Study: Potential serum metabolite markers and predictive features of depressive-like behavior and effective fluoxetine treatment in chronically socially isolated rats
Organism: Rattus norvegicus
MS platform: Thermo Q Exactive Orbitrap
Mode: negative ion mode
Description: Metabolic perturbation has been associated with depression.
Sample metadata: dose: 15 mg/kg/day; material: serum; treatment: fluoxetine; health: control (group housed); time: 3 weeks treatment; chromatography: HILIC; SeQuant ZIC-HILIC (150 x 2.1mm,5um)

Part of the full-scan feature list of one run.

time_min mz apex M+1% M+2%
12.22 96.0100 7.3e4 - -
12.22 171.0784 7.2e4 - -
12.22 201.0887 7.0e4 - -
12.22 89.0476 6.7e4 - -
12.22 166.0446 5.3e4 - -
12.22 217.0834 4.8e4 - -
12.22 250.0933 2.8e4 - -
12.22 191.0568 2.5e4 - -
12.22 128.0729 2.2e4 - -
12.22 197.0560 2.1e4 - -
12.22 159.0310 1.9e4 - -
12.22 233.1549 1.3e4 - -
12.22 154.0142 1.3e4 - -
12.22 68.0142 1.3e4 - -
12.28 189.0136 3.3e5 - -
12.28 126.9372 3.0e5 - -
12.28 161.0578 1.2e5 - -
12.28 176.0208 4.6e4 - -
12.28 126.0209 4.1e4 - -
12.28 116.0366 3.0e4 - -
12.28 164.0728 2.9e4 - -
12.28 322.0756 2.3e4 - -
12.28 551.7623 2.2e4 - -
12.33 216.0493 3.4e5 8 -
12.33 247.0936 1.7e5 - -
12.33 200.0184 1.2e5 - -
12.33 221.9998 9.9e4 - -
12.33 133.0348 9.7e4 - -
12.33 88.0411 9.0e4 - -
12.33 205.0287 5.9e4 - -
12.33 227.0106 5.5e4 - -
12.33 136.0385 3.3e4 - -
12.33 119.0184 2.9e4 - -
12.33 92.0482 2.4e4 - -
12.33 251.0773 1.9e4 - -
12.33 178.0447 1.1e4 - -
12.39 101.0255 4.3e5 9 -
12.39 132.8690 1.6e5 - -
12.39 387.1145 1.3e5 - -
12.39 112.9830 5.9e4 - -
